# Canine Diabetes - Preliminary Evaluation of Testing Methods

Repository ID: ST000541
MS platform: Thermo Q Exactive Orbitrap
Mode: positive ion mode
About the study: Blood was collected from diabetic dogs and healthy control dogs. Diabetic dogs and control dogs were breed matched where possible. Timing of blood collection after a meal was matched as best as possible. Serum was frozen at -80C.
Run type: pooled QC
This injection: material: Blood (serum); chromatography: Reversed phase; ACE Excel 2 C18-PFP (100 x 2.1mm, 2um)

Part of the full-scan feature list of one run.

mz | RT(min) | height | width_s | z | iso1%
93.055 | 0.77 | 1.0e5 | 3 | - | -
177.007 | 0.78 | 2.9e5 | 2 | - | -
164.128 | 0.78 | 1.2e5 | 2 | - | -
162.007 | 0.78 | 3.8e5 | 65 | - | -
171.992 | 0.78 | 3.7e5 | 66 | - | -
95.523 | 0.78 | 1.6e5 | 2 | - | -
104.528 | 0.78 | 1.3e5 | 2 | - | -
192.979 | 0.78 | 1.1e5 | 2 | - | -
86.060 | 0.79 | 7.6e5 | 3 | 1 | 5
134.117 | 0.79 | 9.9e4 | 2 | - | -
200.995 | 0.80 | 2.8e5 | 40 | - | -
176.971 | 0.80 | 2.2e5 | 64 | - | -
115.086 | 0.81 | 1.3e5 | 2 | - | -
177.979 | 0.82 | 2.0e5 | 55 | - | -
186.956 | 0.83 | 2.4e5 | 57 | - | -
153.955 | 0.83 | 1.1e5 | 65 | - | -
135.945 | 0.84 | 2.5e5 | 65 | - | -
185.023 | 0.84 | 1.7e5 | 40 | - | -
117.067 | 0.84 | 9.9e4 | 2 | - | -
138.052 | 0.84 | 4.5e5 | 2 | - | -
70.065 | 0.84 | 3.6e5 | 2 | - | -
157.974 | 0.85 | 2.7e5 | 65 | - | -
113.964 | 0.86 | 6.0e5 | 65 | - | -
156.042 | 0.87 | 1.0e5 | 4 | - | -
131.974 | 0.87 | 1.5e5 | 65 | - | -
101.528 | 0.88 | 1.5e5 | 65 | - | -
223.988 | 0.88 | 1.5e5 | 66 | - | -
173.051 | 0.88 | 1.0e5 | 2 | - | -
100.033 | 0.88 | 3.7e5 | 65 | - | -
139.067 | 0.88 | 2.0e5 | 2 | - | -
252.174 | 0.88 | 1.6e5 | 1 | - | -
269.183 | 0.88 | 1.2e5 | 1 | - | -
145.954 | 0.88 | 1.1e5 | 64 | - | -
144.065 | 0.89 | 8.2e5 | 2 | 1 | 6
132.077 | 0.89 | 5.7e5 | 2 | 1 | 6
139.963 | 0.89 | 3.9e5 | 65 | - | -
136.092 | 0.89 | 3.2e5 | 2 | - | -
186.980 | 0.89 | 2.5e5 | 65 | - | -
184.058 | 0.89 | 1.6e5 | 2 | - | -
270.135 | 0.89 | 1.5e5 | 1 | - | -
184.985 | 0.89 | 6.1e5 | 65 | - | -
111.039 | 0.89 | 2.5e5 | 42 | - | -
108.536 | 0.89 | 2.3e5 | 18 | - | -
248.154 | 0.89 | 1.4e5 | 2 | - | -
253.126 | 0.90 | 1.5e5 | 2 | - | -
82.026 | 0.90 | 1.5e5 | 32 | - | -
97.028 | 0.90 | 3.1e5 | 65 | - | -
110.009 | 0.90 | 1.5e5 | 65 | - | -
86.060 | 0.91 | 6.9e5 | 3 | 1 | 6
143.958 | 0.91 | 1.5e5 | 66 | - | -
126.990 | 0.91 | 1.5e5 | 71 | - | -
100.931 | 0.91 | 1.1e5 | 65 | - | -
115.063 | 0.91 | 4.2e5 | 2 | - | -
117.085 | 0.91 | 2.4e5 | 2 | - | -
142.962 | 0.91 | 1.6e5 | 17 | - | -
152.022 | 0.93 | 2.1e5 | 3 | - | -
274.082 | 0.94 | 3.4e5 | 2 | - | -
155.054 | 0.94 | 1.2e5 | 2 | - | -
118.517 | 0.95 | 4.0e5 | 2 | - | -
299.058 | 0.95 | 1.0e5 | 1 | - | -
112.032 | 1.01 | 7.5e5 | 2 | - | -
135.035 | 1.01 | 5.6e5 | 2 | - | -
89.029 | 1.01 | 3.8e5 | 3 | - | -
163.013 | 1.01 | 3.2e5 | 2 | 2 | 11
161.995 | 1.01 | 1.2e5 | 2 | - | -
118.032 | 1.01 | 1.1e5 | 2 | - | -
180.032 | 1.02 | 4.0e5 | 2 | - | -
134.027 | 1.02 | 3.8e5 | 2 | - | -
291.044 | 1.02 | 1.3e5 | 2 | - | -
80.049 | 1.05 | 4.5e5 | 3 | - | -
289.118 | 1.06 | 1.0e5 | 4 | - | -
267.137 | 1.07 | 2.9e5 | 2 | 1 | 11
237.126 | 1.08 | 1.4e5 | 2 | - | -
142.962 | 1.10 | 1.4e5 | 5 | - | -
142.961 | 1.14 | 1.3e5 | 3 | - | -
121.096 | 1.17 | 1.8e5 | 2 | - | -
142.961 | 1.19 | 1.2e5 | 3 | - | -
115.028 | 1.20 | 3.2e5 | 2 | - | -
174.991 | 1.20 | 1.6e5 | 2 | - | -
103.520 | 1.20 | 1.5e5 | 2 | - | -
204.097 | 1.21 | 5.9e5 | 2 | 1 | 9
100.029 | 1.24 | 1.3e5 | 65 | - | -
98.512 | 1.26 | 4.1e5 | 11 | - | -
150.014 | 1.26 | 5.1e5 | 65 | - | -
151.035 | 1.26 | 1.9e5 | 64 | - | -
91.024 | 1.26 | 1.4e5 | 64 | - | -
102.535 | 1.27 | 1.4e5 | 47 | - | -
92.522 | 1.29 | 2.7e5 | 64 | - | -
91.027 | 1.29 | 7.1e5 | 64 | - | -
82.537 | 1.30 | 2.0e5 | 16 | - | -
132.003 | 1.30 | 2.0e5 | 65 | - | -
122.019 | 1.31 | 5.4e5 | 65 | - | -
162.997 | 1.31 | 2.5e5 | 61 | - | -
145.035 | 1.31 | 2.3e5 | 42 | - | -
180.989 | 1.31 | 2.0e5 | 64 | - | -
167.977 | 1.31 | 1.4e5 | 66 | - | -
143.039 | 1.31 | 1.2e5 | 41 | - | -
97.991 | 1.31 | 1.3e5 | 65 | - | -
119.001 | 1.32 | 1.0e5 | 63 | - | -
137.987 | 1.34 | 1.2e5 | 65 | - | -
104.053 | 1.37 | 6.4e5 | 3 | 1 | 5
172.040 | 1.37 | 1.3e5 | 3 | - | -
141.977 | 1.37 | 1.2e5 | 66 | - | -
138.986 | 1.37 | 1.0e5 | 65 | - | -
156.042 | 1.38 | 1.3e5 | 51 | - | -
142.962 | 1.38 | 1.3e5 | 32 | - | -
187.986 | 1.41 | 1.0e5 | 65 | - | -
79.519 | 1.44 | 1.6e5 | 65 | - | -
97.534 | 1.44 | 1.0e5 | 64 | - | -
88.525 | 1.44 | 1.3e5 | 66 | - | -
124.097 | 1.44 | 1.3e5 | 3 | - | -
107.070 | 1.44 | 1.3e5 | 3 | - | -
227.076 | 1.57 | 8.2e5 | 3 | 1 | 9
171.014 | 1.57 | 2.8e5 | 3 | - | -
134.502 | 1.57 | 2.1e5 | 3 | - | -
194.030 | 1.58 | 1.0e5 | 2 | - | -
161.969 | 1.60 | 1.9e5 | 65 | - | -
128.019 | 1.61 | 4.8e5 | 65 | - | -
125.002 | 1.62 | 2.0e5 | 65 | - | -
187.964 | 1.65 | 1.0e5 | 65 | - | -
161.024 | 1.67 | 1.5e5 | 30 | - | -
106.992 | 1.67 | 1.7e5 | 66 | - | -
89.071 | 1.72 | 1.0e5 | 4 | - | -
144.992 | 1.75 | 1.4e5 | 64 | - | -
176.980 | 1.76 | 1.1e5 | 64 | - | -
126.998 | 1.76 | 3.1e5 | 65 | - | -
105.003 | 1.76 | 2.0e5 | 34 | - | -
167.037 | 1.76 | 1.3e5 | 3 | - | -
144.961 | 1.76 | 1.0e5 | 63 | - | -
189.019 | 1.76 | 2.3e5 | 3 | - | -
83.022 | 1.77 | 3.0e5 | 53 | - | -
134.987 | 1.77 | 2.0e5 | 66 | - | -
164.948 | 1.77 | 1.8e5 | 65 | - | -
152.997 | 1.77 | 1.7e5 | 60 | - | -
148.976 | 1.77 | 7.6e5 | 66 | 1 | 3
120.981 | 1.77 | 7.6e5 | 66 | - | -
130.965 | 1.77 | 5.5e5 | 66 | - | -
116.966 | 1.77 | 4.3e5 | 65 | - | -
130.050 | 1.78 | 5.2e5 | 4 | 1 | 5
142.962 | 1.78 | 1.1e5 | 6 | - | -
99.003 | 1.79 | 2.6e5 | 65 | - | -
97.008 | 1.79 | 1.3e5 | 65 | - | -
166.986 | 1.81 | 1.7e5 | 24 | - | -
200.972 | 1.81 | 1.1e5 | 66 | - | -
121.072 | 1.83 | 1.7e5 | 3 | - | -
139.042 | 1.84 | 3.9e5 | 4 | - | -
238.967 | 1.84 | 1.3e5 | 1 | - | -
248.991 | 1.85 | 4.3e5 | 8 | 1 | 9
292.958 | 1.85 | 3.2e5 | 7 | - | -
264.963 | 1.85 | 2.9e5 | 7 | - | -
147.509 | 1.85 | 2.1e5 | 8 | - | -
261.008 | 1.85 | 1.4e5 | 7 | - | -
326.994 | 1.85 | 1.5e5 | 2 | - | -
288.983 | 1.85 | 1.3e5 | 3 | - | -
115.994 | 1.85 | 1.1e5 | 2 | - | -
169.036 | 1.85 | 1.5e5 | 6 | - | -
143.010 | 1.85 | 1.5e5 | 3 | - | -
146.014 | 1.86 | 7.0e5 | 8 | - | -
160.030 | 1.86 | 2.2e5 | 8 | - | -
203.002 | 1.86 | 1.1e5 | 4 | - | -
213.010 | 1.87 | 5.8e5 | 5 | 2 | 15
226.055 | 1.87 | 5.5e5 | 4 | - | -
262.996 | 1.87 | 3.5e5 | 7 | - | -
219.993 | 1.87 | 2.7e5 | 6 | - | -
429.025 | 1.87 | 2.4e5 | 5 | - | -
282.082 | 1.87 | 1.9e5 | 4 | - | -
404.535 | 1.87 | 1.2e5 | 3 | - | -
281.008 | 1.87 | 1.0e5 | 2 | - | -
310.016 | 1.87 | 4.6e5 | 3 | - | -
440.981 | 1.87 | 2.3e5 | 4 | 1 | 16
415.039 | 1.87 | 1.8e5 | 4 | - | -
146.515 | 1.87 | 1.4e5 | 3 | - | -
290.981 | 1.87 | 1.3e5 | 3 | - | -
112.011 | 1.87 | 2.2e5 | 4 | - | -
436.984 | 1.87 | 1.7e5 | 3 | - | -
252.070 | 1.88 | 7.0e5 | 3 | - | -
309.524 | 1.88 | 2.8e5 | 3 | - | -
291.009 | 1.88 | 2.1e5 | 4 | - | -
133.031 | 1.88 | 1.7e5 | 4 | - | -
169.010 | 1.88 | 1.7e5 | 6 | - | -
165.039 | 1.88 | 1.4e5 | 3 | - | -
310.529 | 1.88 | 1.1e5 | 3 | - | -
218.085 | 1.88 | 1.1e5 | 3 | - | -
87.007 | 1.88 | 5.5e5 | 4 | - | -
404.034 | 1.88 | 4.0e5 | 3 | - | -
253.065 | 1.88 | 3.8e5 | 4 | - | -
115.002 | 1.88 | 1.6e5 | 3 | - | -
179.998 | 1.88 | 1.1e5 | 3 | - | -
141.006 | 1.88 | 1.1e5 | 3 | - | -
145.022 | 1.88 | 8.1e5 | 4 | - | -
116.024 | 1.88 | 3.1e5 | 3 | - | -
430.994 | 1.88 | 2.5e5 | 4 | - | -
204.519 | 1.88 | 1.5e5 | 1 | - | -
631.005 | 1.88 | 1.3e5 | 3 | - | -
311.532 | 1.89 | 6.5e5 | 3 | 2 | 40
428.977 | 1.89 | 3.7e5 | 4 | 1 | 23
621.053 | 1.89 | 2.5e5 | 4 | - | -
434.003 | 1.89 | 1.4e5 | 1 | - | -
189.506 | 1.89 | 1.2e5 | 3 | - | -
140.006 | 1.89 | 7.6e5 | 4 | - | -
224.076 | 1.89 | 6.6e5 | 4 | 1 | 10
131.022 | 1.89 | 6.3e5 | 4 | - | -
439.982 | 1.89 | 3.7e5 | 4 | - | -
445.000 | 1.89 | 3.4e5 | 4 | - | -
430.490 | 1.89 | 1.8e5 | 1 | - | -
104.071 | 1.89 | 1.6e5 | 8 | - | -
426.017 | 1.89 | 1.5e5 | 3 | - | -
423.509 | 1.89 | 1.1e5 | 2 | - | -
117.018 | 1.89 | 1.1e5 | 5 | - | -
416.012 | 1.89 | 1.1e5 | 2 | - | -
151.042 | 1.89 | 1.0e5 | 1 | - | -
244.111 | 1.89 | 7.6e5 | 4 | - | -
149.032 | 1.89 | 5.2e5 | 4 | - | -
214.003 | 1.89 | 3.7e5 | 5 | - | -
314.040 | 1.89 | 3.3e5 | 3 | - | -
189.122 | 1.89 | 2.9e5 | 3 | - | -
220.031 | 1.89 | 2.4e5 | 4 | - | -
159.017 | 1.89 | 2.1e5 | 4 | - | -
223.039 | 1.89 | 1.8e5 | 3 | - | -
410.022 | 1.89 | 1.7e5 | 4 | - | -
164.055 | 1.89 | 1.4e5 | 5 | - | -
236.998 | 1.90 | 4.5e5 | 7 | - | -
156.514 | 1.90 | 1.7e5 | 4 | - | -
237.009 | 1.90 | 1.2e5 | 4 | - | -
103.039 | 1.90 | 2.9e5 | 299 | - | -
89.035 | 1.90 | 2.6e5 | 320 | - | -
215.519 | 1.90 | 1.8e5 | 5 | - | -
189.004 | 1.90 | 6.9e5 | 6 | - | -
285.018 | 1.90 | 2.1e5 | 4 | - | -
124.999 | 1.90 | 2.1e5 | 7 | - | -
113.505 | 1.90 | 2.0e5 | 4 | - | -
443.991 | 1.90 | 1.3e5 | 4 | - | -
204.019 | 1.91 | 4.0e5 | 5 | - | -
255.009 | 1.91 | 2.5e5 | 7 | - | -
519.021 | 1.91 | 2.1e5 | 3 | - | -
102.034 | 1.91 | 1.8e5 | 3 | - | -
289.980 | 1.91 | 1.2e5 | 6 | - | -
232.988 | 1.91 | 1.1e5 | 2 | - | -
137.009 | 1.91 | 1.2e5 | 4 | - | -
179.999 | 1.91 | 1.1e5 | 2 | - | -
122.510 | 1.91 | 7.1e5 | 8 | - | -
131.515 | 1.91 | 4.0e5 | 7 | - | -
166.528 | 1.91 | 2.0e5 | 6 | 2 | 12
326.994 | 1.91 | 1.1e5 | 3 | - | -
105.037 | 1.91 | 1.0e5 | 3 | - | -
155.020 | 1.92 | 5.9e5 | 7 | 2 | 21
157.528 | 1.92 | 5.0e5 | 6 | - | -
272.007 | 1.92 | 2.4e5 | 8 | - | -
291.950 | 1.92 | 1.7e5 | 8 | - | -
124.507 | 1.92 | 1.6e5 | 7 | - | -
143.010 | 1.92 | 1.5e5 | 3 | - | -
139.517 | 1.92 | 1.2e5 | 4 | - | -
242.982 | 1.92 | 3.9e5 | 7 | 1 | 12
334.980 | 1.92 | 1.3e5 | 2 | - | -
148.522 | 1.93 | 6.2e5 | 8 | - | -
157.522 | 1.93 | 2.6e5 | 8 | - | -
111.039 | 1.93 | 1.5e5 | 16 | - | -
173.988 | 1.93 | 1.0e5 | 3 | - | -
230.980 | 1.93 | 1.7e5 | 3 | - | -
219.966 | 1.93 | 1.3e5 | 5 | - | -
100.033 | 1.95 | 2.9e5 | 15 | - | -
101.527 | 1.96 | 1.3e5 | 15 | - | -
142.962 | 1.96 | 1.1e5 | 4 | - | -
121.072 | 1.96 | 1.8e5 | 13 | - | -
162.997 | 1.98 | 1.4e5 | 16 | - | -
144.961 | 2.01 | 1.2e5 | 15 | - | -
200.995 | 2.01 | 1.0e5 | 15 | - | -
157.973 | 2.02 | 2.2e5 | 15 | - | -
113.964 | 2.03 | 4.7e5 | 16 | - | -
186.980 | 2.03 | 2.2e5 | 16 | - | -
125.002 | 2.03 | 2.0e5 | 15 | - | -
164.948 | 2.03 | 1.8e5 | 14 | - | -
223.988 | 2.04 | 1.3e5 | 16 | - | -
102.034 | 2.05 | 7.2e5 | 14 | - | -
135.945 | 2.05 | 1.9e5 | 15 | - | -
105.003 | 2.06 | 2.1e5 | 15 | - | -
116.053 | 2.06 | 1.8e5 | 80 | - | -
151.035 | 2.06 | 1.2e5 | 14 | - | -
149.940 | 2.06 | 1.0e5 | 13 | - | -
92.522 | 2.08 | 2.3e5 | 15 | - | -
131.974 | 2.08 | 1.1e5 | 15 | - | -
167.977 | 2.08 | 1.2e5 | 16 | - | -
91.027 | 2.09 | 5.7e5 | 15 | - | -
128.019 | 2.09 | 4.7e5 | 16 | - | -
150.014 | 2.09 | 3.8e5 | 15 | - | -
162.007 | 2.09 | 2.5e5 | 14 | - | -
180.989 | 2.09 | 1.3e5 | 16 | - | -
122.019 | 2.09 | 4.3e5 | 16 | - | -
171.991 | 2.09 | 3.5e5 | 14 | 1 | 5
148.018 | 2.09 | 1.7e5 | 15 | - | -
144.992 | 2.09 | 1.3e5 | 13 | - | -
176.971 | 2.09 | 1.4e5 | 13 | - | -
186.956 | 2.09 | 1.3e5 | 14 | - | -
126.990 | 2.09 | 1.2e5 | 15 | - | -
187.964 | 2.09 | 1.0e5 | 15 | - | -
152.997 | 2.10 | 1.8e5 | 15 | - | -
166.986 | 2.10 | 1.7e5 | 14 | - | -
153.955 | 2.10 | 9.9e4 | 13 | - | -
116.966 | 2.10 | 4.7e5 | 15 | - | -
134.987 | 2.10 | 2.0e5 | 16 | - | -
200.972 | 2.10 | 1.3e5 | 15 | - | -
139.982 | 2.11 | 8.2e5 | 15 | - | -
139.963 | 2.11 | 3.1e5 | 16 | - | -
132.003 | 2.11 | 1.5e5 | 16 | - | -
120.023 | 2.11 | 3.3e5 | 15 | - | -
176.980 | 2.11 | 1.1e5 | 13 | - | -
81.521 | 2.12 | 6.2e5 | 15 | - | -
161.969 | 2.12 | 1.8e5 | 15 | - | -
110.009 | 2.12 | 1.3e5 | 16 | - | -
88.525 | 2.12 | 1.2e5 | 15 | - | -
160.972 | 2.12 | 1.1e5 | 15 | - | -
126.998 | 2.12 | 3.3e5 | 16 | - | -
97.008 | 2.12 | 1.4e5 | 15 | - | -
130.965 | 2.12 | 6.0e5 | 15 | - | -
158.961 | 2.12 | 4.7e5 | 14 | - | -
158.002 | 2.12 | 3.7e5 | 16 | - | -
106.992 | 2.12 | 1.8e5 | 16 | - | -
143.958 | 2.12 | 1.3e5 | 16 | - | -
91.024 | 2.12 | 1.1e5 | 15 | - | -
142.962 | 2.12 | 1.1e5 | 3 | - | -
99.003 | 2.13 | 2.7e5 | 15 | - | -
79.519 | 2.13 | 1.5e5 | 15 | - | -
82.026 | 2.15 | 1.2e5 | 17 | - | -
97.991 | 2.16 | 1.0e5 | 16 | - | -
108.017 | 2.17 | 2.8e5 | 2 | - | -
81.000 | 2.17 | 2.4e5 | 1 | - | -
177.014 | 2.17 | 2.1e5 | 2 | - | -
156.042 | 2.17 | 1.1e5 | 11 | - | -
118.506 | 2.17 | 1.9e5 | 3 | - | -
102.016 | 2.17 | 1.1e5 | 1 | - | -
210.992 | 2.17 | 1.1e5 | 2 | - | -
111.517 | 2.17 | 7.4e5 | 3 | - | -
109.500 | 2.17 | 2.1e5 | 8 | - | -
216.985 | 2.17 | 1.9e5 | 3 | - | -
220.976 | 2.17 | 1.8e5 | 3 | - | -
225.010 | 2.17 | 1.8e5 | 3 | - | -
131.032 | 2.17 | 1.6e5 | 2 | - | -
212.943 | 2.17 | 1.2e5 | 3 | - | -
90.006 | 2.18 | 4.8e5 | 3 | - | -
224.971 | 2.18 | 2.0e5 | 2 | - | -
223.974 | 2.18 | 1.9e5 | 3 | - | -
239.016 | 2.18 | 1.4e5 | 3 | - | -
250.989 | 2.18 | 1.2e5 | 3 | - | -
112.516 | 2.18 | 3.2e5 | 3 | - | -
122.529 | 2.18 | 1.6e5 | 3 | - | -
293.065 | 2.18 | 1.3e5 | 3 | - | -
102.512 | 2.18 | 1.2e5 | 4 | - | -
165.015 | 2.18 | 1.1e5 | 3 | - | -
226.967 | 2.18 | 1.1e5 | 2 | - | -
70.013 | 2.18 | 3.5e5 | 1 | - | -
208.995 | 2.18 | 2.0e5 | 4 | - | -
226.001 | 2.18 | 1.5e5 | 2 | - | -
154.083 | 2.19 | 1.9e5 | 3 | - | -
274.986 | 2.19 | 1.5e5 | 5 | - | -
102.016 | 2.19 | 1.3e5 | 2 | - | -
213.016 | 2.19 | 2.9e5 | 4 | - | -
321.007 | 2.19 | 1.5e5 | 5 | - | -
475.060 | 2.19 | 1.1e5 | 1 | - | -
151.508 | 2.19 | 1.1e5 | 4 | - | -
208.003 | 2.19 | 2.4e5 | 8 | - | -
287.008 | 2.20 | 1.8e5 | 3 | - | -
149.508 | 2.20 | 1.4e5 | 1 | - | -
133.099 | 2.20 | 1.3e5 | 2 | - | -
85.010 | 2.20 | 7.4e5 | 2 | - | -
224.999 | 2.20 | 1.0e5 | 3 | - | -
189.036 | 2.20 | 1.7e5 | 3 | - | -
162.027 | 2.20 | 1.4e5 | 2 | - | -
301.003 | 2.20 | 7.0e5 | 4 | 1 | 8
152.004 | 2.20 | 6.9e5 | 4 | - | -
373.028 | 2.20 | 2.5e5 | 4 | - | -
333.032 | 2.20 | 1.8e5 | 2 | - | -
251.034 | 2.20 | 1.5e5 | 4 | - | -
135.031 | 2.20 | 1.4e5 | 1 | - | -
143.520 | 2.21 | 6.6e5 | 5 | - | -
124.051 | 2.21 | 4.5e5 | 4 | - | -
141.077 | 2.21 | 3.2e5 | 4 | - | -
96.006 | 2.21 | 2.8e5 | 4 | - | -
319.010 | 2.21 | 2.7e5 | 6 | - | -
150.508 | 2.21 | 6.9e5 | 5 | - | -
331.034 | 2.21 | 6.1e5 | 5 | - | -
149.009 | 2.21 | 4.9e5 | 5 | - | -
107.061 | 2.21 | 1.8e5 | 4 | - | -
313.061 | 2.21 | 1.4e5 | 3 | - | -
141.038 | 2.21 | 1.4e5 | 3 | - | -
134.032 | 2.21 | 5.7e5 | 4 | - | -
109.032 | 2.21 | 2.0e5 | 3 | - | -
146.016 | 2.21 | 2.0e5 | 2 | - | -
190.991 | 2.21 | 1.4e5 | 3 | - | -
163.020 | 2.21 | 1.4e5 | 3 | - | -
88.026 | 2.21 | 1.0e5 | 5 | - | -
176.966 | 2.22 | 4.5e5 | 5 | - | -
80.948 | 2.22 | 1.2e5 | 2 | - | -
336.980 | 2.22 | 9.9e4 | 5 | - | -
81.000 | 2.22 | 6.0e5 | 5 | - | -
125.043 | 2.22 | 4.3e5 | 5 | - | -
334.982 | 2.22 | 1.9e5 | 2 | - | -
189.019 | 2.22 | 1.6e5 | 3 | - | -
105.561 | 2.22 | 1.5e5 | 2 | - | -
104.516 | 2.22 | 1.2e5 | 3 | - | -
330.042 | 2.22 | 7.4e5 | 4 | - | -
